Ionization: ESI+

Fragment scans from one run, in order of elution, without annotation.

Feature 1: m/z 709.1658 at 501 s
- 115.075:68
- 128.069:59
- 184.074:89
- 222.883:47
- 284.813:46
- 534.530:62
- 607.397:55
- 694.584:100
- 695.571:94
- 705.534:52
- 706.556:69
- 707.171:999
- 707.481:99
- 709.168:428

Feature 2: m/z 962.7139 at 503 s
- 236.238:191
- 252.270:225
- 264.270:956
- 265.272:218
- 282.279:173
- 590.586:248
- 602.589:779
- 603.591:297
- 604.594:99
- 620.597:999
- 621.600:532
- 622.604:130
- 944.700:207
- 945.707:131

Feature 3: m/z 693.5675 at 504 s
- 95.086:66
- 142.938:133
- 190.901:78
- 284.815:62
- 353.258:53
- 363.286:64
- 385.176:55
- 463.353:51
- 522.522:243
- 523.531:191
- 552.533:58
- 691.461:56
- 691.556:71
- 693.562:999

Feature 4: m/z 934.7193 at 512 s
- 236.239:43
- 238.257:69
- 256.262:198
- 274.277:50
- 354.370:47
- 355.379:37
- 574.586:38
- 592.601:919
- 593.608:436
- 594.613:95
- 610.613:999
- 611.618:452
- 612.617:77
- 664.534:43

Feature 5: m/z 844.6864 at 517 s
- 245.229:61
- 262.253:185
- 263.252:56
- 280.265:221
- 298.274:90
- 384.381:81
- 646.611:94
- 647.615:117
- 664.623:999
- 665.629:419
- 666.629:115
- 682.633:629
- 683.635:242
- 684.633:70

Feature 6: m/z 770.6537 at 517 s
- 179.002:95
- 194.997:82
- 236.238:999
- 237.244:162
- 238.250:58
- 250.254:237
- 251.256:69
- 254.248:82
- 264.268:65
- 489.289:58
- 572.579:118
- 590.587:186
- 752.635:193
- 753.642:91

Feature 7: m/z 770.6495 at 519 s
- 164.986:79
- 179.003:80
- 224.238:98
- 236.239:999
- 237.242:97
- 250.252:152
- 254.248:165
- 255.250:48
- 264.267:64
- 572.581:85
- 590.584:136
- 591.589:107
- 752.636:102
- 753.641:89

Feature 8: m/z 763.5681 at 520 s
- 117.091:41
- 186.126:28
- 207.101:25
- 309.262:32
- 464.281:39
- 761.553:38
- 763.569:999

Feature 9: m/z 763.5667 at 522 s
- 464.308:25
- 761.606:35
- 763.566:999

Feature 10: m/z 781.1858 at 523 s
- 162.908:46
- 175.133:31
- 223.066:41
- 299.062:43
- 301.058:33
- 355.067:45
- 356.071:79
- 357.068:63
- 358.065:29
- 359.026:39
- 361.029:39
- 371.106:40
- 373.097:40
- 781.185:999

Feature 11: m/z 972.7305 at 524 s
- 252.267:88
- 264.269:999
- 265.274:143
- 282.279:133
- 612.608:185
- 613.610:71
- 630.617:701
- 631.621:287
- 637.511:50
- 954.726:148
- 955.720:77
- 968.706:209
- 969.702:270
- 970.711:117

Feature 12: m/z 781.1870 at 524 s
- 223.063:55
- 225.044:22
- 281.050:36
- 299.062:42
- 300.062:23
- 355.071:108
- 356.071:79
- 357.068:96
- 358.069:26
- 359.027:26
- 361.029:34
- 429.091:22
- 430.086:27
- 781.185:999

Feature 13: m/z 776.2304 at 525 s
- 223.064:245
- 266.999:112
- 281.052:229
- 285.007:172
- 299.062:267
- 341.019:239
- 355.070:999
- 356.069:342
- 357.068:131
- 359.031:213
- 360.028:121
- 371.100:305
- 372.103:96
- 429.086:158

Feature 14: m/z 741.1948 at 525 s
- 147.066:240
- 149.045:488
- 167.055:212
- 221.086:270
- 225.042:195
- 239.095:400
- 281.051:999
- 282.053:243
- 299.062:887
- 301.058:231
- 341.019:384
- 355.071:324
- 359.030:474
- 415.036:370

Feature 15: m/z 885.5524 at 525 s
- 547.235:615
- 548.237:249
- 549.252:56
- 575.219:32
- 575.259:31
- 579.260:49
- 580.252:34
- 606.249:206
- 607.253:999
- 608.257:334
- 609.265:38
- 857.563:53
- 858.563:39
- 885.548:504

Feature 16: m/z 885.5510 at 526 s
- 519.233:17
- 547.234:648
- 548.237:221
- 549.241:58
- 579.258:87
- 580.259:65
- 606.248:206
- 607.255:999
- 608.259:384
- 609.263:92
- 610.271:21
- 857.557:50
- 858.553:43
- 885.553:490

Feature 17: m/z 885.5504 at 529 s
- 547.233:718
- 548.236:244
- 549.238:63
- 575.228:17
- 579.259:82
- 580.261:32
- 606.248:213
- 607.253:999
- 608.257:382
- 609.262:82
- 610.253:17
- 857.556:54
- 858.559:31
- 885.549:509

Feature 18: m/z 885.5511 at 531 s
- 519.235:15
- 547.234:696
- 548.236:261
- 549.241:61
- 575.232:13
- 579.259:71
- 580.265:31
- 606.247:235
- 607.254:999
- 608.256:397
- 609.260:104
- 857.557:54
- 858.568:33
- 885.551:453

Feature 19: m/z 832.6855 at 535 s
- 190.902:167
- 264.268:272
- 282.280:606
- 283.280:159
- 300.290:278
- 634.621:181
- 635.610:108
- 652.624:999
- 653.625:631
- 663.532:691
- 664.536:257
- 667.554:152
- 670.631:499
- 671.633:211

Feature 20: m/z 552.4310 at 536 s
- 105.072:29
- 119.085:41
- 133.101:46
- 142.939:47
- 145.101:52
- 157.103:39
- 159.117:45
- 177.164:59
- 183.120:47
- 185.132:30
- 197.132:31
- 205.160:51
- 472.368:37
- 550.627:999

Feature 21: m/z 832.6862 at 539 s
- 190.902:191
- 264.268:199
- 282.282:440
- 300.293:215
- 634.623:130
- 635.613:91
- 652.622:886
- 653.624:411
- 654.629:129
- 663.532:999
- 664.532:388
- 665.541:92
- 670.634:349
- 671.630:245

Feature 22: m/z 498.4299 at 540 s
- 187.031:24
- 232.134:121
- 233.139:47
- 245.153:22
- 495.566:37
- 498.430:999

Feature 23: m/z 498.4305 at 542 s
- 232.133:139
- 233.135:18
- 245.152:34
- 495.568:24
- 498.429:999

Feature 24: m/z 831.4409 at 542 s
- 117.093:58
- 190.901:259
- 264.271:65
- 282.280:175
- 629.606:56
- 634.623:57
- 652.621:221
- 653.627:116
- 661.505:95
- 663.531:999
- 664.538:423
- 665.534:157
- 670.635:103
- 671.635:56

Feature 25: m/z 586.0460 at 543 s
- 157.103:64
- 165.095:55
- 334.243:70
- 393.973:69
- 413.975:67
- 475.996:171
- 558.016:999
- 559.022:179
- 586.047:466

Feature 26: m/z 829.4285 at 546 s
- 190.902:139
- 338.833:62
- 652.633:41
- 661.442:77
- 661.518:999
- 662.515:524
- 663.529:521
- 664.530:133
- 665.536:57
- 670.631:43

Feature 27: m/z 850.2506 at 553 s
- 223.065:203
- 281.051:166
- 299.061:200
- 341.017:132
- 355.069:999
- 356.070:406
- 357.069:167
- 359.028:233
- 371.100:331
- 372.104:93
- 415.037:84
- 429.088:234
- 430.090:116
- 445.119:124

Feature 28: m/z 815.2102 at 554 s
- 149.045:243
- 221.084:181
- 225.042:161
- 239.095:158
- 267.000:154
- 281.051:256
- 285.010:178
- 299.060:437
- 341.016:174
- 355.068:999
- 356.069:227
- 357.070:161
- 359.026:181
- 415.035:197

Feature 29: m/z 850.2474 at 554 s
- 223.065:216
- 281.052:127
- 285.010:104
- 297.085:146
- 299.063:193
- 341.017:116
- 355.069:999
- 356.070:266
- 357.069:184
- 359.028:238
- 371.100:335
- 372.105:158
- 373.095:102
- 429.092:143

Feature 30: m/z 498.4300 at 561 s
- 187.039:10
- 232.133:119
- 233.138:38
- 495.458:11
- 495.569:13
- 498.430:999

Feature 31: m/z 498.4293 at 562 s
- 165.090:17
- 232.133:160
- 233.142:47
- 498.429:999

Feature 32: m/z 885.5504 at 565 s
- 505.225:21
- 547.232:168
- 548.240:71
- 551.371:24
- 579.270:34
- 580.258:27
- 606.247:108
- 607.252:999
- 608.258:368
- 609.252:47
- 609.272:56
- 857.551:60
- 858.591:28
- 885.545:89

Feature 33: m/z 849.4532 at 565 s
- 117.091:46
- 355.067:25
- 681.455:34
- 681.540:999
- 682.544:455
- 683.542:165

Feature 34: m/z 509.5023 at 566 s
- 225.234:34
- 226.216:130
- 253.264:198
- 254.248:999
- 255.251:157
- 271.274:205
- 281.294:138
- 282.279:764
- 283.283:229
- 299.304:197
- 310.311:135
- 506.470:47
- 507.329:36
- 509.500:36

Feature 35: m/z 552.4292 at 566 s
- 119.085:49
- 121.100:67
- 123.117:121
- 133.103:32
- 142.939:36
- 145.102:56
- 147.117:55
- 157.101:62
- 197.134:37
- 205.159:42
- 282.276:28
- 298.346:27
- 472.367:52
- 550.626:999

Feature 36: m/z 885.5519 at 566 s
- 97.101:14
- 545.213:18
- 547.232:197
- 548.238:82
- 549.246:22
- 579.257:63
- 580.258:29
- 606.242:112
- 607.254:999
- 608.256:430
- 609.255:108
- 857.561:52
- 858.562:37
- 885.546:85

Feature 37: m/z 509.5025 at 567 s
- 226.216:263
- 243.241:58
- 253.264:152
- 254.248:999
- 255.252:195
- 271.274:123
- 281.295:138
- 282.279:948
- 283.282:224
- 299.304:164
- 309.327:43
- 310.310:237
- 311.311:52
- 509.498:40

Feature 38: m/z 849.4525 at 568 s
- 117.093:89
- 215.146:53
- 341.016:55
- 355.071:90
- 681.539:999
- 682.542:481
- 683.551:141
- 805.049:49
- 807.995:52

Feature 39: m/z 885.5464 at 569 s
- 519.240:14
- 547.233:189
- 548.237:60
- 549.235:19
- 579.261:49
- 580.256:18
- 606.248:121
- 607.253:999
- 608.192:11
- 608.255:369
- 609.256:72
- 857.551:42
- 858.558:20
- 885.541:65

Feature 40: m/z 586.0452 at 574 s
- 109.103:52
- 123.116:47
- 205.156:50
- 282.275:57
- 308.292:156
- 352.250:53
- 413.980:56
- 455.984:60
- 475.994:206
- 558.016:999
- 559.017:132
- 583.399:53
- 583.487:88
- 586.043:432

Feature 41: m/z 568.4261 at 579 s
- 109.101:218
- 119.085:95
- 159.115:93
- 171.117:114
- 281.292:153
- 282.280:999
- 283.282:235
- 299.307:165
- 300.310:92
- 309.327:132
- 310.311:901
- 311.313:283
- 327.336:202
- 565.561:107

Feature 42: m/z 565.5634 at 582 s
- 95.086:22
- 109.101:37
- 281.295:184
- 282.278:872
- 283.282:168
- 299.306:134
- 300.307:85
- 309.326:155
- 310.310:999
- 311.312:240
- 327.335:177
- 328.339:44
- 563.378:32
- 565.562:67

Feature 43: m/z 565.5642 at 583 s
- 281.294:168
- 282.279:999
- 283.283:191
- 284.286:20
- 299.305:208
- 300.308:49
- 309.326:185
- 310.310:951
- 311.313:214
- 312.317:17
- 327.336:222
- 328.339:38
- 563.369:11
- 565.566:66

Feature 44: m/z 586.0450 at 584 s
- 280.299:30
- 298.304:32
- 299.314:32
- 310.309:30
- 393.970:52
- 455.987:93
- 475.991:107
- 494.001:32
- 495.997:57
- 557.933:30
- 558.013:999
- 559.018:73
- 586.041:324

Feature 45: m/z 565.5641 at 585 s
- 209.116:27
- 237.112:26
- 281.294:187
- 282.279:987
- 283.282:199
- 299.305:217
- 300.308:58
- 309.326:187
- 310.310:999
- 311.313:222
- 312.316:26
- 327.336:216
- 328.338:58
- 565.563:76

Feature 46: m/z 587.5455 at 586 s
- 159.115:9
- 287.946:9
- 371.963:10
- 393.970:30
- 413.966:12
- 455.989:26
- 475.990:22
- 494.007:9
- 558.012:250
- 559.018:19
- 585.060:14
- 585.445:85
- 586.043:98
- 587.545:999

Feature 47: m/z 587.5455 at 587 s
- 135.118:6
- 267.936:6
- 274.932:8
- 334.239:7
- 393.969:29
- 413.977:15
- 455.989:11
- 475.987:25
- 529.386:8
- 558.013:187
- 559.012:27
- 585.444:68
- 586.041:50
- 587.545:999

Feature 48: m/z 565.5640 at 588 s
- 281.294:177
- 282.279:999
- 283.282:201
- 284.285:20
- 299.305:233
- 300.308:45
- 309.326:177
- 310.310:979
- 311.313:213
- 312.316:25
- 327.336:219
- 328.338:49
- 565.563:74

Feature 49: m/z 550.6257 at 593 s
- 119.086:25
- 145.100:18
- 161.131:22
- 171.119:19
- 177.126:27
- 183.118:29
- 199.145:21
- 236.156:21
- 298.344:25
- 349.249:21
- 472.365:34
- 473.372:21
- 494.004:34
- 550.625:999
